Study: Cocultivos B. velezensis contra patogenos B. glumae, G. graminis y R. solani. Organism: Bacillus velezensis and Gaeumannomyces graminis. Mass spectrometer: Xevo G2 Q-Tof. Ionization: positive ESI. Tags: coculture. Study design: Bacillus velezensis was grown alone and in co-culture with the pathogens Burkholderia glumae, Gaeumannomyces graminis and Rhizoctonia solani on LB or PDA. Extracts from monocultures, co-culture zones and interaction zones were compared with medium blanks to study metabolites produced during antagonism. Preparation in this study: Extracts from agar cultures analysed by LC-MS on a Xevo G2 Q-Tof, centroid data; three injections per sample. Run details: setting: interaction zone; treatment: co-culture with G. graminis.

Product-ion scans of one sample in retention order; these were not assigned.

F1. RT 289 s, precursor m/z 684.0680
peak  M/Z  Rel. Int.
1  184.092  1
2  209.112  1
3  386.991  1
4  394.907  1
5  406.903  1
6  412.016  1
7  414.006  1
8  423.928  1
9  426.948  2
10  437.015  1
11  438.012  1
12  439.947  2
13  449.289  1
14  452.017  1
15  454.023  12
16  454.802  1
17  455.029  2
18  456.016  3
19  457.017  6
20  472.034  2
21  478.018  8
22  479.039  3
23  480.003  100
24  481.013  16
25  481.999  61
26  483.008  6
27  494.897  1
28  498.012  2
29  499.019  1
30  500.010  3
31  520.015  1
32  522.015  18
33  523.013  4
34  524.008  7
35  525.009  1

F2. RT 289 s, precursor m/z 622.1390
peak  M/Z  Rel. Int.
1  81.035  1
2  85.031  1
3  116.060  1
4  136.062  2
5  205.100  1
6  249.033  1
7  281.148  2
8  291.987  1
9  293.975  1
10  305.980  3
11  305.996  3
12  334.012  5
13  359.026  1
14  362.053  3
15  376.067  100
16  377.073  14
17  378.051  2
18  378.075  4
19  379.073  1
20  394.079  11
21  394.103  2
22  395.062  1
23  395.091  2
24  400.110  1
25  418.081  30
26  419.079  5
27  420.079  4
28  460.090  4
29  461.098  2

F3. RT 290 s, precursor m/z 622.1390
peak  M/Z  Rel. Int.
1  107.090  1
2  125.055  1
3  127.042  6
4  168.107  2
5  172.130  2
6  224.089  3
7  249.099  1
8  250.942  2
9  252.118  2
10  257.139  2
11  279.007  1
12  291.969  3
13  292.979  3
14  294.982  2
15  302.144  2
16  305.992  8
17  320.013  4
18  321.225  2
19  328.092  2
20  362.650  1
21  376.067  100
22  377.053  6
23  377.075  14
24  378.059  6
25  378.083  3
26  378.116  2
27  394.071  8
28  396.070  2
29  404.106  2
30  418.078  30
31  419.088  4
32  420.068  9
33  460.093  6
34  461.090  2
35  462.076  3
36  545.725  2

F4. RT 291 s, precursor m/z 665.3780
peak  M/Z  Rel. Int.
1  82.091  5
2  94.072  4
3  103.056  4
4  105.059  4
5  116.057  4
6  119.084  11
7  127.039  4
8  131.084  4
9  135.051  5
10  138.050  4
11  186.092  4
12  203.057  14
13  215.101  4
14  219.116  11
15  226.136  4
16  265.136  20
17  329.167  6
18  342.223  5
19  362.172  7
20  389.253  12
21  390.259  11
22  423.308  4
23  441.313  28
24  442.322  10
25  443.331  17
26  452.170  5
27  456.365  4
28  485.318  29
29  486.325  4
30  492.200  5
31  571.532  4
32  582.372  4
33  603.375  4
34  621.377  41
35  621.400  9
36  665.373  100

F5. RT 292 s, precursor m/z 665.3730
peak  M/Z  Rel. Int.
1  86.101  6
2  136.065  11
3  137.076  7
4  151.119  6
5  159.121  7
6  201.046  6
7  203.060  19
8  205.072  5
9  211.049  25
10  266.108  7
11  286.125  8
12  292.098  12
13  316.305  5
14  365.173  6
15  381.155  8
16  389.254  14
17  403.668  6
18  431.253  8
19  441.317  75
20  442.318  11
21  443.327  68
22  471.240  10
23  485.317  99
24  486.291  6
25  486.319  23
26  487.323  14
27  496.903  8
28  513.421  7
29  551.052  5
30  589.230  6
31  603.347  13
32  603.996  6
33  621.382  53
34  622.378  13
35  627.402  6
36  665.381  100

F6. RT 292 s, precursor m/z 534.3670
peak  M/Z  Rel. Int.
1  91.058  2
2  105.073  2
3  109.146  2
4  114.093  10
5  120.092  2
6  123.126  1
7  126.065  1
8  137.073  44
9  145.891  1
10  147.056  2
11  161.069  2
12  171.087  1
13  182.097  1
14  194.043  4
15  201.097  2
16  202.034  1
17  212.800  2
18  248.108  2
19  249.096  2
20  266.113  4
21  290.116  11
22  299.109  2
23  308.124  7
24  324.207  1
25  325.283  2
26  342.289  2
27  365.088  1
28  366.267  1
29  368.912  1
30  392.281  2
31  420.257  1
32  420.281  5
33  421.271  2
34  428.160  2
35  492.092  1
36  534.361  100

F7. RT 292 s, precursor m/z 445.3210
peak  M/Z  Rel. Int.
1  91.061  39
2  93.073  41
3  95.089  34
4  105.074  100
5  117.071  30
6  129.074  35
7  131.088  63
8  133.105  38
9  141.072  16
10  142.080  16
11  145.105  34
12  155.092  24
13  157.108  58
14  159.123  30
15  167.091  35
16  169.106  50
17  171.121  29
18  181.108  24
19  182.099  17
20  182.120  27
21  183.122  31
22  195.120  28
23  196.063  26
24  197.137  37
25  199.149  17
26  207.124  41
27  209.098  17
28  209.136  42
29  211.157  21
30  221.136  31
31  225.169  21
32  231.022  18
33  237.173  21
34  249.176  18
35  263.193  19
36  347.829  16

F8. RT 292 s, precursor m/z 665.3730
peak  M/Z  Rel. Int.
1  105.074  2
2  131.093  4
3  154.125  2
4  203.058  18
5  213.113  3
6  252.118  2
7  275.212  2
8  297.106  8
9  317.114  3
10  327.247  3
11  360.243  3
12  378.164  2
13  389.246  9
14  389.316  5
15  416.031  5
16  421.272  3
17  441.317  32
18  442.323  12
19  443.335  9
20  444.338  5
21  458.163  3
22  467.309  4
23  468.337  3
24  485.320  34
25  486.315  14
26  487.323  22
27  488.835  3
28  563.646  3
29  591.198  3
30  603.376  3
31  604.772  3
32  611.209  2
33  621.383  27
34  622.383  7
35  623.382  5
36  665.372  100

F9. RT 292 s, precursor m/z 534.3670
peak  M/Z  Rel. Int.
1  97.102  1
2  114.097  1
3  115.098  1
4  116.988  1
5  135.122  1
6  136.078  1
7  137.046  2
8  137.072  33
9  138.076  2
10  152.036  2
11  178.085  1
12  179.083  1
13  194.049  1
14  198.231  1
15  248.118  1
16  249.092  1
17  266.123  1
18  290.108  3
19  290.127  6
20  308.130  12
21  309.127  2
22  328.059  1
23  347.243  2
24  376.066  1
25  392.286  3
26  393.310  1
27  407.209  1
28  420.278  1
29  421.281  1
30  437.307  1
31  456.808  1
32  474.342  1
33  474.812  3
34  516.359  2
35  531.852  1
36  534.362  100

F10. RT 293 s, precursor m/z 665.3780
peak  M/Z  Rel. Int.
1  91.060  19
2  105.073  23
3  131.089  9
4  133.104  12
5  145.099  14
6  173.111  13
7  203.059  26
8  211.091  9
9  214.100  8
10  237.117  9
11  250.143  10
12  318.240  9
13  325.121  15
14  334.166  24
15  368.218  9
16  389.251  34
17  391.456  8
18  432.231  49
19  441.311  45
20  441.346  21
21  442.303  43
22  442.324  23
23  442.335  16
24  443.327  13
25  485.319  100
26  486.316  31
27  487.337  19
28  603.367  11
29  604.361  11
30  621.229  11
31  621.379  65
32  622.380  39
33  622.718  12
34  647.343  10
35  647.376  11
36  665.378  99

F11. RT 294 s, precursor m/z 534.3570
peak  M/Z  Rel. Int.
1  114.099  2
2  137.073  28
3  137.122  1
4  138.073  1
5  152.031  1
6  153.016  1
7  179.082  1
8  194.050  2
9  211.071  1
10  248.109  1
11  249.107  1
12  266.121  5
13  290.118  3
14  291.117  2
15  308.129  11
16  309.132  1
17  310.129  1
18  344.218  1
19  365.981  1
20  387.286  1
21  392.289  3
22  393.293  1
23  420.283  3
24  459.813  1
25  491.192  1
26  499.356  1
27  516.348  2
28  517.348  1
29  534.362  100

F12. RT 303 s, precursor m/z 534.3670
peak  M/Z  Rel. Int.
1  107.053  1
2  124.039  1
3  134.835  1
4  137.051  1
5  137.073  22
6  144.086  1
7  157.061  1
8  164.036  1
9  184.080  1
10  194.044  1
11  216.911  1
12  218.097  1
13  232.175  1
14  248.106  2
15  249.099  1
16  249.905  1
17  264.105  1
18  265.214  1
19  266.115  2
20  270.097  1
21  281.043  1
22  290.119  5
23  306.230  1
24  308.124  6
25  380.250  1
26  387.308  1
27  392.284  4
28  393.286  3
29  403.262  1
30  420.283  7
31  421.271  2
32  456.510  1
33  457.816  1
34  461.314  1
35  474.822  3
36  534.361  100

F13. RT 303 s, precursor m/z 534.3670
peak  M/Z  Rel. Int.
1  91.057  1
2  114.093  2
3  120.085  1
4  121.065  1
5  123.056  1
6  136.080  1
7  137.073  51
8  138.070  2
9  145.111  1
10  147.053  3
11  149.132  1
12  152.037  2
13  177.100  1
14  182.104  1
15  194.046  2
16  231.010  1
17  248.098  1
18  261.142  1
19  266.118  3
20  290.116  7
21  305.104  1
22  308.128  9
23  338.835  1
24  376.081  2
25  392.285  8
26  393.249  1
27  393.286  1
28  413.260  1
29  413.290  1
30  420.278  10
31  421.268  1
32  437.284  1
33  453.773  1
34  475.825  1
35  516.350  2
36  534.361  100

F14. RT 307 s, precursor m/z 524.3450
peak  M/Z  Rel. Int.
1  83.089  3
2  86.099  8
3  94.062  1
4  97.104  1
5  104.111  4
6  105.069  6
7  109.109  2
8  114.095  100
9  115.092  3
10  117.104  3
11  121.045  2
12  132.102  3
13  165.163  2
14  175.151  1
15  181.166  6
16  182.951  2
17  184.079  3
18  187.101  2
19  196.107  6
20  201.079  1
21  203.110  1
22  214.067  2
23  284.031  2
24  284.053  3
25  313.283  12
26  314.282  13
27  339.154  3
28  352.328  2
29  358.236  2
30  377.222  1
31  398.139  2
32  404.106  2
33  410.266  2
34  426.229  2
35  461.241  2
36  509.151  1

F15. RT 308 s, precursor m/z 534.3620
peak  M/Z  Rel. Int.
1  107.088  3
2  109.108  4
3  137.073  18
4  147.054  3
5  152.031  5
6  153.013  7
7  164.131  3
8  186.121  4
9  191.118  3
10  198.154  4
11  235.997  3
12  249.096  4
13  274.024  3
14  284.161  3
15  288.075  3
16  290.124  3
17  292.714  3
18  295.117  4
19  298.103  3
20  308.129  14
21  309.128  7
22  313.109  6
23  336.138  4
24  336.162  3
25  391.333  4
26  392.278  3
27  392.287  3
28  392.305  5
29  401.163  3
30  405.243  3
31  420.282  7
32  457.794  6
33  474.820  5
34  477.018  4
35  498.337  3
36  534.359  100

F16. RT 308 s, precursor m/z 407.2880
peak  M/Z  Rel. Int.
1  59.990  13
2  67.056  4
3  84.095  4
4  88.031  19
5  95.086  5
6  107.049  6
7  108.081  5
8  110.059  5
9  114.068  4
10  116.058  61
11  121.107  5
12  126.034  24
13  136.075  4
14  147.011  5
15  147.056  5
16  148.045  9
17  152.076  8
18  172.121  100
19  174.058  5
20  178.082  4
21  181.094  4
22  189.082  11
23  193.100  17
24  195.000  5
25  200.127  4
26  207.120  6
27  212.165  4
28  228.978  6
29  232.968  9
30  238.053  27
31  240.238  5
32  252.101  4
33  259.107  5
34  306.237  4
35  308.035  7
36  309.036  6

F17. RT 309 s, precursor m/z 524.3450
peak  M/Z  Rel. Int.
1  71.086  3
2  86.101  4
3  94.066  4
4  95.093  3
5  96.087  2
6  97.082  3
7  99.070  3
8  104.109  3
9  109.105  3
10  114.095  100
11  115.094  5
12  125.003  7
13  126.092  2
14  131.092  2
15  132.111  6
16  147.121  2
17  184.078  8
18  186.073  2
19  268.064  3
20  279.099  2
21  281.932  2
22  284.042  5
23  284.069  2
24  285.040  2
25  291.114  2
26  313.281  17
27  314.283  15
28  315.683  3
29  341.281  3
30  376.067  7
31  396.139  2
32  400.660  2
33  402.277  2
34  409.407  2
35  414.146  8
36  433.066  2

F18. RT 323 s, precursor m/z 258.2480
peak  M/Z  Rel. Int.
1  72.050  90
2  85.105  100
3  86.105  14
4  105.070  14
5  112.076  13
6  115.056  13
7  117.071  13
8  127.056  38
9  133.054  19
10  140.050  17
11  145.068  15
12  146.108  14
13  157.020  20
14  158.055  17
15  158.070  18
16  164.068  15
17  167.021  14
18  170.069  15
19  188.110  27
20  189.121  13
21  190.114  15
22  190.133  14
23  197.083  18
24  198.945  13
25  212.239  58
26  215.087  14
27  219.071  17
28  229.090  23
29  230.255  77
30  231.251  18
31  231.262  14
32  240.020  14
33  240.191  20
34  240.225  45
35  240.250  14
36  241.243  53

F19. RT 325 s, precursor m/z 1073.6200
peak  M/Z  Rel. Int.
1  1073.619  100

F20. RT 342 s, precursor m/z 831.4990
peak  M/Z  Rel. Int.
1  77.039  2
2  86.097  2
3  87.048  6
4  89.063  22
5  91.059  2
6  93.070  1
7  103.056  3
8  105.073  100
9  106.077  7
10  121.069  8
11  122.069  2
12  131.071  1
13  131.089  7
14  133.091  13
15  134.091  1
16  147.084  12
17  149.096  4
18  173.103  1
19  177.116  2
20  181.099  1
21  182.122  2
22  209.125  2
23  223.112  2
24  225.133  37
25  226.132  3
26  251.149  2
27  295.172  1
28  311.185  2
29  373.225  2

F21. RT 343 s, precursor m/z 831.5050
peak  M/Z  Rel. Int.
1  77.043  4
2  79.055  1
3  87.048  4
4  89.064  20
5  103.057  4
6  105.073  100
7  106.076  7
8  121.069  8
9  129.074  2
10  131.073  2
11  131.086  3
12  133.090  16
13  145.070  1
14  147.083  13
15  177.111  4
16  209.129  1
17  223.120  1
18  225.132  35
19  226.131  5
20  227.119  1
21  228.196  2
22  249.134  1
23  251.149  3
24  269.155  2
25  357.208  1
26  373.227  1
27  627.865  1

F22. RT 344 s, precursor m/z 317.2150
peak  M/Z  Rel. Int.
1  57.074  2
2  79.055  2
3  88.075  2
4  95.089  2
5  106.094  3
6  115.061  5
7  117.074  3
8  118.070  2
9  127.060  100
10  128.066  20
11  129.020  2
12  129.065  2
13  144.089  2
14  145.010  2
15  145.066  11
16  146.071  2
17  175.023  2
18  188.937  2
19  202.875  2
20  205.115  2
21  214.088  2
22  237.177  2
23  258.909  4
24  277.901  3
25  278.901  3
26  287.253  2

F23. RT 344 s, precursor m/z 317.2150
peak  M/Z  Rel. Int.
1  77.038  2
2  86.982  2
3  88.085  6
4  91.057  7
5  94.072  2
6  104.007  2
7  105.034  2
8  105.069  2
9  106.059  2
10  106.093  2
11  115.061  2
12  121.069  2
13  126.059  3
14  127.058  100
15  128.064  15
16  129.072  2
17  145.067  6
18  146.079  2
19  147.031  12
20  156.097  2
21  162.137  2
22  169.106  2
23  179.091  2
24  187.117  2
25  192.099  2
26  192.955  5
27  198.828  2
28  221.098  2
29  224.044  2
30  235.156  3
31  235.887  6
32  239.013  2
33  249.917  3
34  276.911  6
35  278.891  2
36  312.711  2

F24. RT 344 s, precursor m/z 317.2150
peak  M/Z  Rel. Int.
1  76.032  2
2  77.040  2
3  88.085  2
4  91.055  2
5  105.073  2
6  109.091  2
7  116.068  2
8  118.918  2
9  119.088  3
10  127.057  100
11  128.061  14
12  128.075  3
13  129.016  2
14  129.065  2
15  144.072  6
16  145.064  12
17  145.072  4
18  147.035  2
19  155.088  2
20  156.090  2
21  163.095  2
22  183.128  2
23  192.095  2
24  197.107  3
25  210.150  2
26  213.113  3
27  221.136  2
28  226.927  2
29  231.139  4
30  231.887  2
31  249.167  2
32  249.191  2
33  278.904  2

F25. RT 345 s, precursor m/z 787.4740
peak  M/Z  Rel. Int.
1  79.058  1
2  87.046  3
3  89.063  20
4  90.066  1
5  91.060  3
6  103.055  3
7  105.074  100
8  106.077  9
9  119.090  1
10  121.068  10
11  129.075  2
12  131.089  5
13  133.090  14
14  134.093  1
15  145.068  2
16  147.085  22
17  148.087  3
18  149.098  4
19  163.110  2
20  181.102  1
21  222.138  2
22  223.115  1
23  225.134  20
24  226.133  3
25  249.136  3
26  252.150  2
27  269.161  2

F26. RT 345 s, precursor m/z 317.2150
peak  M/Z  Rel. Int.
1  51.027  2
2  88.086  2
3  94.071  1
4  102.100  2
5  106.088  2
6  117.072  9
7  122.103  2
8  126.050  19
9  127.058  100
10  128.063  25
11  128.085  3
12  129.062  2
13  131.053  2
14  131.092  2
15  135.121  2
16  137.095  1
17  145.071  5
18  147.028  4
19  147.078  2
20  149.911  3
21  159.049  2
22  165.930  2
23  168.087  2
24  169.103  2
25  171.114  2
26  175.019  4
27  181.033  3
28  182.096  2
29  220.110  1
30  230.107  2
31  279.908  3

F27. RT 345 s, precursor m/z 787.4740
peak  M/Z  Rel. Int.
1  79.058  3
2  87.048  4
3  89.063  21
4  90.066  3
5  91.057  5
6  93.074  1
7  103.058  5
8  105.073  100
9  106.077  7
10  119.057  1
11  119.090  1
12  121.067  13
13  122.072  1
14  129.074  2
15  131.089  5
16  132.086  1
17  133.089  10
18  134.094  2
19  145.070  2
20  147.085  19
21  148.089  1
22  149.104  4
23  165.077  2
24  177.120  2
25  181.109  1
26  197.094  1
27  198.032  2
28  223.121  3
29  225.132  29
30  226.135  2
31  251.143  2
32  269.163  3
33  373.217  1
34  664.943  2
35  675.471  1
36  690.354  2

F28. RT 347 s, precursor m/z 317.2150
peak  M/Z  Rel. Int.
1  86.099  4
2  88.082  5
3  95.054  3
4  98.990  4
5  106.090  3
6  115.050  7
7  117.067  5
8  117.074  8
9  126.052  6
10  127.058  100
11  128.062  31
12  133.098  3
13  134.104  6
14  145.072  11
15  145.102  3
16  163.099  5
17  168.089  3
18  169.984  3
19  195.085  3
20  206.115  3
21  253.137  3
22  289.117  3
23  292.113  3

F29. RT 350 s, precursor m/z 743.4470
peak  M/Z  Rel. Int.
1  79.057  2
2  89.062  12
3  91.053  1
4  103.057  6
5  105.074  100
6  106.078  5
7  115.056  1
8  121.069  14
9  131.090  5
10  133.091  8
11  145.070  1
12  147.086  9
13  149.102  2
14  165.097  2
15  177.114  1
16  223.116  2
17  225.132  19
18  226.134  4
19  251.151  1
20  253.154  1
21  269.156  2
22  297.139  1
23  373.231  1
24  647.360  1

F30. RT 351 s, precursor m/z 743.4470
peak  M/Z  Rel. Int.
1  77.043  2
2  79.060  1
3  87.047  2
4  89.063  15
5  91.059  2
6  103.061  2
7  105.073  100
8  106.078  6
9  121.068  12
10  131.091  6
11  133.090  9
12  147.086  8
13  165.096  3
14  173.097  2
15  223.118  2
16  225.132  22
17  226.137  3
18  269.156  2
19  498.252  2
